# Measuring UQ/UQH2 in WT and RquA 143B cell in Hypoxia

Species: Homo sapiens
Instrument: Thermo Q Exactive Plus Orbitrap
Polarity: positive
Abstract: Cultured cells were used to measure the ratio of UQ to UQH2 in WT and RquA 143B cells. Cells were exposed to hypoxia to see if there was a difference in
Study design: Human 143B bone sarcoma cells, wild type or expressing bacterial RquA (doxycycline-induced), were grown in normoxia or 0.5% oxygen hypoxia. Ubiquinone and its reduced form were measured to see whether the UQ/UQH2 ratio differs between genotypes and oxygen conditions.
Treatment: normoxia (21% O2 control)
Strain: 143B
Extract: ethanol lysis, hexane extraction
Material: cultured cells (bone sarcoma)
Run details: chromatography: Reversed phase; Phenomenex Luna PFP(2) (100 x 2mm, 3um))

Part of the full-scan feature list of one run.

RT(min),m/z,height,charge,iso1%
3.97,795.605,6.2e5,-,-
3.97,812.518,3.5e5,1,61
3.97,801.657,3.5e5,-,-
3.98,613.613,4.4e5,-,-
3.98,610.591,2.8e5,-,-
3.98,616.635,2.5e5,1,30
3.99,702.538,2.4e5,-,-
3.99,817.685,2.2e5,-,-
4.02,714.507,2.2e5,-,-
4.02,812.655,5.8e5,-,-
4.04,804.581,2.6e5,-,-
4.04,817.664,2.4e5,-,-
4.04,769.592,2.1e6,-,-
4.04,812.634,5.3e5,-,-
4.05,860.615,3.8e5,1,56
4.05,817.674,2.1e5,-,-
4.05,768.589,4.2e6,-,-
4.05,718.573,3.6e6,1,43
4.05,772.601,2.1e6,1,48
4.06,706.530,2.0e6,-,-
4.07,612.608,1.1e6,-,-
4.07,610.591,3.0e5,1,42
4.07,614.623,1.6e6,1,46
4.15,728.608,2.8e5,1,58
4.15,962.656,2.1e5,1,62
4.16,764.511,3.5e5,1,52
4.17,798.610,3.9e5,-,-
4.17,970.708,2.4e5,1,59
4.17,628.620,2.3e5,-,-
4.19,910.645,2.7e5,1,59
4.22,941.613,2.0e5,1,54
4.22,934.641,2.8e6,1,62
4.22,632.395,9.4e5,1,46
4.22,615.368,8.4e5,1,45
4.23,702.214,3.9e5,1,64
4.23,607.391,2.8e5,1,49
4.23,939.593,2.3e5,1,61
4.23,674.515,3.8e5,1,52
4.24,725.517,4.5e5,1,45
4.25,896.667,3.0e5,1,52
4.26,901.622,2.7e5,1,55
4.26,751.533,9.4e5,1,48
4.27,777.546,5.3e5,1,50
4.28,806.608,4.4e5,1,50
4.28,811.582,3.9e5,1,57
4.28,786.475,2.1e5,1,59
4.30,711.539,7.3e5,1,45
4.30,706.578,6.8e5,1,47
4.31,619.412,2.5e5,1,40
4.31,972.735,2.8e5,1,64
4.31,737.554,8.8e5,1,45
4.32,830.652,4.9e5,1,54
4.32,808.660,3.9e5,1,63
4.32,790.665,2.4e5,-,-
4.33,763.579,2.4e5,-,-
4.33,696.473,4.1e5,1,47
4.34,679.448,8.9e5,1,50
4.35,748.595,1.1e6,1,43
4.35,808.580,3.1e5,1,53
4.35,774.615,1.5e6,1,51
4.35,753.549,1.0e6,1,53
4.36,779.563,1.9e6,1,54
4.36,800.631,2.4e5,1,49
4.37,805.577,4.1e5,-,-
4.37,806.573,3.8e5,1,40
4.43,764.512,2.0e5,-,-
4.44,766.578,3.1e6,1,29
4.44,739.570,1.1e7,1,49
4.44,765.586,5.7e6,-,-
4.44,791.595,5.2e5,-,-
4.44,784.573,6.6e6,-,-
4.44,734.613,3.6e6,1,47
4.44,755.549,8.6e5,1,55
4.44,660.529,2.6e5,1,57
4.44,642.582,2.4e5,1,50
4.44,792.681,2.4e6,1,56
4.44,630.619,1.7e6,-,-
4.44,605.621,3.6e5,1,34
4.44,624.564,2.1e5,-,-
4.45,810.698,7.1e6,1,56
4.45,813.683,4.8e5,-,-
4.45,817.621,4.2e5,-,-
4.45,849.646,6.0e5,-,-
4.45,754.551,4.3e5,-,-
4.45,784.691,1.8e6,1,55
4.45,604.604,9.6e5,-,-
4.45,814.630,7.6e5,-,-
4.45,722.581,2.5e5,-,-
4.45,806.655,6.1e6,1,52
4.45,834.620,2.0e6,-,-
4.45,818.601,1.2e6,-,-
4.45,600.433,4.9e5,1,26
4.45,622.614,3.4e5,-,-
4.45,723.556,2.5e5,1,52
4.46,625.445,3.1e5,1,43
4.46,835.608,1.2e6,-,-
4.46,767.682,1.0e6,-,-
4.46,631.622,7.9e5,-,-
4.46,648.630,6.6e5,-,-
4.46,843.632,4.9e5,1,56
4.46,605.611,3.5e5,-,-
4.46,994.722,2.0e5,-,-
4.46,785.592,3.6e6,-,-
4.46,787.594,1.9e6,-,-
4.46,822.631,1.3e6,1,50
4.46,858.687,6.0e5,1,58
4.46,838.626,5.8e5,-,-
4.46,861.617,3.7e5,-,-
4.46,972.737,2.0e5,-,-
4.47,704.580,5.9e5,-,-
4.47,764.510,5.1e5,-,-
4.47,815.713,4.9e5,-,-
4.47,837.624,3.4e5,-,-
4.47,778.588,2.1e5,-,-
4.47,807.620,3.1e6,-,-
4.47,776.638,1.1e6,-,-
4.47,860.609,6.0e5,-,-
4.47,605.548,3.0e5,1,51
4.47,649.633,2.9e5,-,-
4.47,804.580,2.4e5,-,-
4.47,781.579,5.9e6,1,60
4.47,808.577,3.1e6,1,43
4.47,651.650,3.4e5,-,-
4.47,816.651,5.8e5,-,-
4.47,817.640,3.7e5,-,-
4.47,842.667,4.1e5,-,-
4.48,786.589,4.4e6,-,-
4.48,815.686,4.7e5,-,-
4.48,777.640,4.2e5,-,-
4.48,832.664,1.4e7,1,54
4.48,758.570,9.2e6,1,46
4.48,746.576,8.1e6,1,46
4.48,760.584,8.1e6,-,-
4.48,788.615,4.5e6,-,-
4.48,812.705,3.0e6,1,46
4.48,772.595,2.9e6,1,49
4.48,716.559,2.0e6,1,46
4.48,753.585,1.3e6,-,-
4.48,783.579,1.2e6,-,-
4.48,848.644,1.0e6,-,-
4.48,690.541,8.8e5,-,-
4.48,754.575,8.6e5,-,-
4.48,650.645,7.9e5,-,-
4.48,744.587,7.7e5,-,-
4.48,705.596,6.5e5,-,-
4.48,802.656,6.5e5,1,54
4.48,850.656,4.9e5,-,-
4.48,694.566,4.2e5,-,-
4.48,667.529,2.8e5,-,-
4.48,722.590,2.5e5,-,-
4.48,801.657,2.5e5,-,-
4.48,664.499,2.2e5,-,-
4.48,717.426,2.2e5,-,-
4.48,730.565,2.0e5,-,-
4.48,703.576,1.1e6,-,-
4.48,790.620,6.9e5,-,-
4.48,779.594,6.1e5,-,-
4.48,689.512,4.3e5,-,-
4.48,641.514,3.3e5,1,42
4.48,840.649,2.3e5,-,-
4.48,865.650,2.2e5,-,-
4.48,615.624,2.1e5,-,-
4.48,663.494,4.3e5,-,-
4.48,658.539,2.5e5,-,-
4.49,732.554,7.0e6,-,-
4.49,734.567,2.6e6,-,-
4.49,706.536,2.4e6,1,43
4.49,762.597,2.0e6,1,37
4.49,809.590,1.1e6,-,-
4.49,749.625,9.0e5,-,-
4.49,864.648,3.8e5,-,-
4.49,745.592,3.4e5,-,-
4.49,684.555,3.3e5,1,57
4.49,835.665,1.2e6,-,-
4.49,824.655,8.0e5,-,-
4.49,615.636,4.2e5,-,-
4.49,623.521,3.6e5,1,36
4.49,830.717,3.4e5,-,-
4.49,851.665,2.2e5,-,-
4.49,784.574,8.7e6,1,50
4.49,768.589,5.8e6,1,50
4.49,718.575,4.7e6,1,43
4.49,733.557,3.2e6,-,-
4.49,834.662,3.1e6,-,-
4.49,792.582,2.6e6,-,-
4.49,748.616,2.2e6,-,-
4.49,789.619,2.1e6,-,-
4.49,742.575,1.1e6,1,48
4.49,862.629,3.2e5,-,-
4.49,649.536,2.4e5,-,-
4.49,750.638,2.2e5,-,-
4.50,692.559,3.9e6,1,44
4.50,761.588,3.5e6,-,-
4.50,774.636,3.5e6,1,47
4.50,796.610,1.5e6,1,46
4.50,735.572,1.0e6,-,-
4.50,790.597,7.5e5,-,-
4.50,974.748,6.3e5,1,66
4.50,800.652,5.5e5,-,-
4.50,799.650,4.4e5,-,-
